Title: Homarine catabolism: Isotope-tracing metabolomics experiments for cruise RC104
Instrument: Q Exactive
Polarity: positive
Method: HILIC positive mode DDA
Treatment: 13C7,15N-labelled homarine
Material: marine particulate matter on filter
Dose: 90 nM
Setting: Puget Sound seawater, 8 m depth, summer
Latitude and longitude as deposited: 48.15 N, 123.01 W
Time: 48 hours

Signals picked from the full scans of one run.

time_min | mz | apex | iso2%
4.68 | 188.066 | 1.9e4 | -
4.71 | 137.068 | 2.8e4 | -
4.71 | 112.062 | 2.7e4 | -
4.71 | 97.040 | 2.5e4 | -
4.71 | 210.107 | 1.4e4 | -
4.71 | 206.102 | 8.7e3 | -
4.73 | 188.957 | 3.4e4 | -
4.73 | 190.957 | 3.1e4 | -
4.76 | 212.078 | 1.1e4 | -
4.76 | 190.050 | 8.6e3 | -
4.78 | 144.927 | 3.4e4 | -
4.78 | 400.887 | 8.0e3 | -
4.81 | 219.170 | 1.2e4 | -
4.81 | 211.107 | 9.9e3 | -
4.81 | 116.126 | 9.3e3 | -
4.81 | 259.169 | 8.6e3 | -
4.85 | 273.108 | 2.8e4 | -
4.85 | 114.055 | 8.3e3 | -
4.88 | 84.058 | 4.8e4 | -
4.88 | 140.143 | 1.3e4 | -
4.90 | 147.959 | 9.8e3 | -
4.90 | 262.164 | 7.9e3 | -
4.93 | 272.104 | 4.5e4 | -
4.93 | 120.102 | 3.7e4 | -
4.93 | 297.253 | 1.4e4 | -
4.93 | 211.107 | 1.2e4 | -
4.95 | 273.114 | 3.3e4 | -
4.95 | 272.117 | 2.6e4 | -
4.95 | 174.112 | 2.5e4 | -
4.95 | 274.117 | 2.3e4 | -
4.97 | 271.101 | 5.3e4 | -
4.97 | 143.081 | 3.1e4 | -
4.97 | 128.107 | 1.5e4 | -
4.97 | 275.121 | 1.2e4 | -
4.97 | 408.222 | 1.2e4 | -
4.97 | 272.098 | 1.1e4 | -
4.97 | 160.133 | 1.1e4 | -
4.97 | 276.118 | 1.0e4 | -
4.97 | 202.107 | 9.1e3 | -
5.00 | 141.113 | 6.3e4 | -
5.00 | 272.111 | 4.6e4 | -
5.00 | 271.114 | 4.4e4 | -
5.00 | 156.102 | 2.1e4 | -
5.00 | 275.114 | 1.7e4 | -
5.00 | 232.154 | 1.4e4 | -
5.00 | 273.101 | 1.2e4 | -
5.00 | 124.095 | 1.1e4 | -
5.00 | 372.077 | 1.1e4 | -
5.00 | 170.048 | 1.0e4 | -
5.02 | 274.111 | 2.4e4 | -
5.02 | 85.051 | 1.8e4 | -
5.02 | 479.191 | 1.5e4 | -
5.02 | 148.096 | 1.3e4 | -
5.02 | 216.096 | 1.0e4 | -
5.02 | 275.108 | 8.9e3 | -
5.02 | 154.118 | 7.8e3 | -
5.05 | 140.056 | 4.1e4 | -
5.05 | 65.027 | 1.0e4 | -
5.07 | 160.062 | 2.5e4 | -
5.07 | 136.032 | 1.2e4 | -
5.07 | 158.096 | 9.9e3 | -
5.07 | 149.092 | 8.7e3 | -
5.09 | 144.065 | 2.5e4 | -
5.09 | 273.120 | 1.6e4 | -
5.09 | 213.094 | 1.2e4 | -
5.09 | 215.089 | 1.1e4 | -
5.09 | 98.060 | 7.8e3 | -
5.09 | 247.144 | 7.8e3 | -
5.09 | 88.022 | 7.7e3 | -
5.12 | 212.143 | 4.5e4 | -
5.12 | 84.058 | 3.6e4 | -
5.12 | 349.143 | 3.4e4 | -
5.12 | 300.155 | 1.9e4 | -
5.12 | 300.997 | 1.7e4 | -
5.12 | 174.185 | 1.0e4 | -
5.12 | 380.191 | 8.2e3 | -
5.12 | 385.975 | 7.9e3 | -
5.12 | 131.162 | 7.8e3 | -
5.14 | 142.069 | 3.7e4 | -
5.14 | 347.149 | 2.1e4 | -
5.14 | 158.044 | 9.4e3 | -
5.14 | 153.050 | 8.0e3 | -
5.14 | 216.094 | 7.9e3 | -
5.16 | 119.035 | 6.5e4 | -
5.16 | 131.043 | 1.8e4 | -
5.16 | 94.040 | 8.3e3 | -
5.19 | 140.056 | 6.1e4 | -
5.19 | 277.921 | 2.6e4 | -
5.19 | 146.063 | 1.1e4 | -
5.19 | 259.165 | 9.4e3 | -
5.21 | 142.063 | 2.9e4 | -
5.21 | 333.133 | 1.9e4 | -
5.21 | 135.652 | 1.9e4 | -
5.21 | 136.473 | 1.8e4 | -
5.21 | 187.144 | 1.0e4 | -
5.21 | 680.479 | 9.3e3 | -
5.21 | 396.394 | 8.0e3 | -
5.23 | 141.072 | 3.7e4 | -
5.23 | 143.066 | 2.9e4 | -
5.23 | 137.107 | 1.4e4 | -
